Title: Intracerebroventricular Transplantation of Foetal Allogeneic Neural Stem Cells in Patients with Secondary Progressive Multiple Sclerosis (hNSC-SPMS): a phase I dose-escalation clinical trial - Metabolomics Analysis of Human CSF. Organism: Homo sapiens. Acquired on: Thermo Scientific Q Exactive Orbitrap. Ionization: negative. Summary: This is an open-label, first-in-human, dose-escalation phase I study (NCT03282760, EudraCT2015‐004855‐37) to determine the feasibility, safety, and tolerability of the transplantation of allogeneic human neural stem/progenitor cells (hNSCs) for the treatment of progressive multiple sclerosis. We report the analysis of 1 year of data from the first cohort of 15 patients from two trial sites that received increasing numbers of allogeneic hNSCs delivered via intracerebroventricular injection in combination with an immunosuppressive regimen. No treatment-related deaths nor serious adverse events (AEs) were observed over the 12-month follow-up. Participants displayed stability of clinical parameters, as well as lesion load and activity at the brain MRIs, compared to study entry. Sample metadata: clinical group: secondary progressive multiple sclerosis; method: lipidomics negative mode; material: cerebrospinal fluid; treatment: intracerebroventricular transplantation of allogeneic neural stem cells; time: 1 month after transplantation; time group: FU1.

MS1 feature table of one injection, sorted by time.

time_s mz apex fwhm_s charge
269 479.256 1.3e4 26 -
269 221.067 1.2e4 12 -
269 478.217 1.2e4 30 -
269 413.222 1.0e4 27 -
269 184.927 6.7e4 64 -
269 205.090 1.6e4 68 -
269 265.947 1.4e4 34 -
269 582.981 1.2e4 21 -
269 270.252 1.2e4 24 -
269 224.140 1.1e4 8 -
269 731.013 1.1e4 16 -
269 290.969 1.1e4 28 -
269 321.051 1.0e4 13 -
269 236.985 1.0e4 13 -
269 695.300 8.3e3 7 -
269 226.108 7.8e3 3 -
269 596.102 7.4e3 5 -
270 302.148 1.5e4 67 -
270 567.007 1.8e4 28 -
270 527.256 1.6e4 53 -
270 144.869 8.0e3 3 -
270 193.854 7.1e3 7 -
271 224.032 6.6e4 20 -
271 339.200 4.9e4 66 -
271 263.950 3.5e4 30 -
271 469.030 2.8e4 28 -
271 320.998 1.4e4 14 -
271 160.973 6.9e3 5 -
271 412.162 4.7e4 32 -
271 473.219 1.0e4 15 -
272 325.185 7.8e4 68 1
272 371.157 1.4e4 44 -
272 441.253 9.2e3 10 -
272 702.337 8.8e3 17 -
272 142.019 7.4e3 5 -
272 761.391 1.9e4 36 1
272 454.172 1.4e4 54 -
272 201.113 8.2e3 6 -
272 191.082 7.4e3 3 -
272 375.182 7.1e4 68 -
272 453.206 3.2e4 30 -
272 455.202 1.3e4 31 -
272 159.102 9.2e3 9 -
272 215.129 8.3e3 4 -
272 215.093 8.2e3 4 -
272 192.856 7.2e3 7 -
273 166.993 3.1e4 88 -
273 511.234 2.2e4 57 -
273 422.191 2.1e4 41 -
273 503.202 1.5e4 27 -
273 649.010 1.3e4 27 -
273 279.164 9.1e3 16 -
273 283.228 6.8e3 4 -
273 164.071 8.6e3 9 -
274 170.910 1.2e4 36 -
274 169.086 9.5e3 14 -
274 321.051 7.9e3 3 -
274 719.150 7.4e3 5 -
274 206.093 7.3e3 5 -
274 279.233 7.3e3 4 -
274 389.292 1.4e4 9 -
274 418.196 1.3e4 53 -
274 388.177 9.0e3 3 -
274 208.109 7.7e3 4 -
274 385.173 7.1e3 8 -
275 485.004 1.5e4 28 -
275 171.066 9.6e3 10 -
275 257.176 9.4e3 6 -
275 225.186 9.3e3 11 -
275 298.157 9.0e3 7 -
275 192.114 7.9e3 3 -
275 357.142 1.3e4 46 -
275 236.977 1.2e4 29 -
275 213.113 9.0e3 5 -
275 179.071 7.9e3 10 -
275 463.235 2.4e4 30 -
275 285.271 1.1e4 70 -
275 202.108 1.0e4 7 -
275 468.290 9.2e3 3 -
275 203.059 8.8e3 4 -
276 126.055 7.4e3 8 -
276 275.046 7.2e3 4 -
276 292.062 6.9e3 3 -
276 701.334 2.0e4 30 -
276 154.098 1.0e4 6 -
276 222.679 9.2e3 5 -
276 156.102 9.0e3 14 -
276 429.124 8.8e3 6 -
276 171.077 8.5e3 9 -
276 680.551 7.7e3 7 -
277 633.036 1.2e4 22 -
277 229.144 1.2e4 12 -
277 199.108 8.5e3 6 -
277 659.323 8.0e3 4 -
277 165.058 1.5e4 74 -
277 475.384 1.0e4 11 -
277 159.102 1.0e4 5 -
277 191.082 8.3e3 5 -
277 135.044 7.9e3 6 -
277 228.111 7.2e3 8 -
278 489.250 2.7e4 36 -
278 373.063 9.4e3 7 -
278 146.081 7.5e3 7 -
279 146.866 8.4e3 8 -
279 159.905 7.9e3 3 -
279 343.192 1.9e4 64 -
279 160.097 7.5e3 3 -
279 221.067 1.0e4 20 -
279 166.835 9.2e3 5 -
279 257.176 8.9e3 3 -
279 285.114 6.4e3 4 -
280 548.425 9.4e3 3 -
280 127.086 7.8e3 4 -
280 497.168 9.2e3 7 -
281 199.097 1.0e4 10 -
281 222.952 2.4e4 51 -
281 177.967 1.2e4 30 -
281 220.014 9.9e3 8 -
281 197.118 9.0e3 2 -
281 321.051 8.4e3 3 -
282 194.955 3.2e4 31 -
282 320.955 1.8e4 11 -
282 350.948 1.6e4 2 -
282 247.014 1.6e4 29 -
282 322.952 1.0e4 5 -
282 240.969 8.9e3 3 -
282 261.146 8.2e3 11 -
282 219.977 7.9e4 29 -
282 334.971 3.5e4 5 -
282 165.837 2.9e4 45 -
282 163.839 2.9e4 43 -
282 361.990 2.4e4 3 -
282 360.977 2.3e4 2 -
282 336.968 2.1e4 3 -
282 330.984 2.0e4 3 -
282 212.948 1.8e4 4 -
282 377.986 1.7e4 5 -
282 346.012 1.7e4 5 -
282 279.040 1.6e4 43 -
282 320.990 1.4e4 5 -
282 190.859 1.4e4 28 -
282 315.006 1.4e4 2 -
282 304.978 1.3e4 4 -
282 171.014 1.2e4 26 -
282 347.974 1.2e4 5 -
282 393.963 9.8e3 5 -
282 554.347 9.6e3 4 -
282 207.088 8.1e3 7 -
282 176.980 1.0e5 37 1
282 374.993 8.3e4 3 -
282 345.000 7.2e4 4 1
282 204.000 7.2e4 30 1
282 329.022 5.4e4 3 1
282 157.035 4.1e4 4 -
282 379.004 4.0e4 3 -
282 222.977 3.8e4 3 -
282 441.018 3.1e4 3 -
282 318.994 2.9e4 4 -
282 394.982 1.9e4 3 -
282 380.006 1.8e4 2 -
282 501.027 1.6e4 2 -
282 192.994 1.6e4 54 -
282 427.003 1.5e4 2 -
282 364.989 1.4e4 4 -
282 341.110 1.4e4 3 -
282 232.998 9.6e3 3 -
282 274.962 8.7e3 3 -
283 220.996 5.3e4 10 -
283 238.990 5.1e4 4 -
283 237.992 5.1e4 3 -
283 376.988 3.2e4 3 -
283 159.014 2.9e4 5 -
283 174.992 2.6e4 5 -
283 254.949 2.5e4 3 -
283 425.041 2.3e4 3 -
283 258.984 1.6e4 4 -
283 279.076 1.2e4 4 -
283 286.003 1.2e4 2 -
283 301.981 8.7e3 2 -
283 299.007 9.6e4 3 -
283 269.013 5.4e4 3 -
283 400.999 3.4e4 2 -
283 303.023 3.2e4 2 -
283 284.991 3.0e4 3 -
283 194.981 2.6e4 4 -
283 351.016 2.5e4 2 -
283 378.984 1.8e4 3 -
283 392.966 1.6e4 4 -
283 386.984 1.3e4 2 -
283 434.219 1.1e4 15 -
283 257.052 8.6e3 2 -
283 231.091 7.6e3 4 -
284 305.023 7.1e4 31 -
284 365.032 6.4e4 2 -
284 141.052 5.2e4 12 -
284 387.027 4.9e4 32 -
284 200.945 4.1e4 2 -
284 381.010 3.7e4 2 -
284 238.892 3.6e4 3 -
284 178.950 3.2e4 2 -
284 325.017 3.2e4 3 -
284 260.954 3.0e4 2 -
284 238.969 2.9e4 4 -
284 161.010 2.7e4 2 -
284 447.036 2.7e4 2 -
284 316.979 2.3e4 3 -
284 407.021 2.3e4 3 -
284 127.000 2.2e4 2 -
284 260.874 2.0e4 3 -
284 243.014 2.0e4 2 -
284 174.954 1.9e4 28 -
284 172.957 1.9e4 3 -
284 215.005 1.8e4 4 -
284 291.008 1.7e4 3 -
284 276.932 1.7e4 2 -
284 398.982 1.5e4 2 -
284 463.013 1.5e4 2 -
284 271.941 1.5e4 3 -
284 373.011 1.4e4 3 -
284 196.994 1.3e4 4 -
284 263.013 1.2e4 9 -
284 318.975 1.1e4 2 -
284 190.985 1.1e4 12 -
284 525.112 1.0e4 5 -
284 156.990 8.7e3 7 -
284 178.087 7.2e3 13 -
284 266.151 6.7e3 6 -
284 222.679 1.3e4 2 -
284 168.002 1.2e4 3 -
284 240.161 7.8e3 10 -
285 156.980 1.3e4 42 -
285 281.151 7.6e3 3 -
285 159.975 3.0e4 39 -
285 182.093 8.1e3 3 -
285 505.052 8.1e3 9 -
285 236.104 7.9e3 2 -
285 232.155 6.4e3 4 -
286 226.108 1.0e4 10 -
286 159.978 9.4e3 9 -
286 171.077 8.2e3 7 -
286 214.108 7.3e3 5 -
286 180.113 6.9e3 3 -
286 131.070 6.5e3 3 -
286 139.050 6.1e3 2 -
286 747.137 9.1e3 15 -
286 282.995 8.1e3 8 -
286 139.075 6.7e3 3 -
286 232.109 6.2e3 4 -
287 145.086 8.1e3 5 -
287 314.969 7.6e3 13 -
287 191.107 7.5e3 4 -
287 184.061 6.0e3 6 -
287 375.025 5.5e3 4 -
287 243.053 1.1e4 15 -
287 254.221 8.9e3 10 -
287 160.973 8.9e3 11 -
287 489.023 7.8e3 3 -
287 520.104 7.2e3 8 -
287 130.086 6.7e3 2 -
287 263.140 5.3e3 9 -
287 427.019 1.1e4 9 -
287 543.120 1.1e4 6 -
287 433.121 8.9e3 8 -
287 235.145 8.7e3 8 -
287 655.159 8.6e3 10 -
287 191.093 6.4e3 3 -
287 134.060 5.9e3 6 -
288 595.100 2.2e4 17 -
288 410.987 1.8e4 11 -
288 524.081 1.5e4 9 -
288 300.044 1.1e4 15 -
288 438.823 7.8e3 14 -
288 396.972 7.1e3 5 -
288 227.029 6.9e3 5 -
288 803.160 6.4e3 4 -
288 213.113 6.1e3 5 -
288 167.071 5.1e3 3 -
288 247.018 2.0e4 12 -
288 345.016 1.7e4 9 -
288 431.033 9.4e3 15 -
288 611.133 9.2e3 8 -
288 299.051 7.7e3 10 -
288 322.178 6.0e3 4 -
288 229.025 5.5e3 5 -
289 389.291 3.4e4 8 1
289 581.105 2.5e4 10 1
289 411.024 1.1e4 10 -
289 352.982 9.7e3 10 -
289 597.100 8.8e3 8 -
289 317.073 8.0e3 2 -
289 247.054 7.0e3 3 -
289 368.977 6.8e3 5 -
289 656.159 6.6e3 2 -
289 224.032 5.5e4 10 -
289 671.100 3.8e4 8 1
289 449.044 2.0e4 9 1
289 285.271 9.4e3 6 -
289 298.247 7.9e3 9 -
289 491.091 7.2e3 2 -
289 377.004 6.8e3 2 -
289 202.029 1.1e4 8 -
289 146.081 7.8e3 8 -
289 1279.997 7.1e3 8 -
289 331.959 6.9e3 7 -
289 242.867 6.5e3 11 -
290 417.323 1.0e4 8 -
290 581.141 7.3e3 5 -
290 180.066 5.2e3 4 -
290 507.085 8.1e3 11 -
290 242.061 7.7e3 4 -
291 222.936 6.3e3 4 -
291 157.035 6.2e3 5 -
291 182.856 6.3e3 5 -
291 1379.989 5.9e3 5 -
292 574.994 7.4e3 6 -
292 222.113 6.7e3 6 -
292 272.151 5.2e3 6 -
292 222.679 1.0e4 4 -
292 159.938 7.9e3 5 -
292 267.197 5.3e3 3 -
292 270.979 5.5e3 3 -
292 341.208 5.4e3 2 -
293 392.938 6.3e3 4 -
293 166.061 5.9e3 3 -
293 138.066 5.8e3 3 -
293 243.160 7.7e3 6 -
293 287.152 5.3e3 5 -
294 272.884 8.3e3 7 -
294 176.858 8.0e3 10 -
294 274.863 7.5e3 3 -
294 334.897 6.5e3 10 -
294 155.045 4.9e3 4 -
294 400.868 6.4e3 5 -
295 192.882 5.3e3 3 -
295 525.133 6.8e3 3 -
295 364.961 5.2e3 4 -
295 129.091 6.8e3 8 -
296 161.913 6.6e3 6 -
297 196.061 6.6e3 3 -
297 244.875 4.9e3 2 -
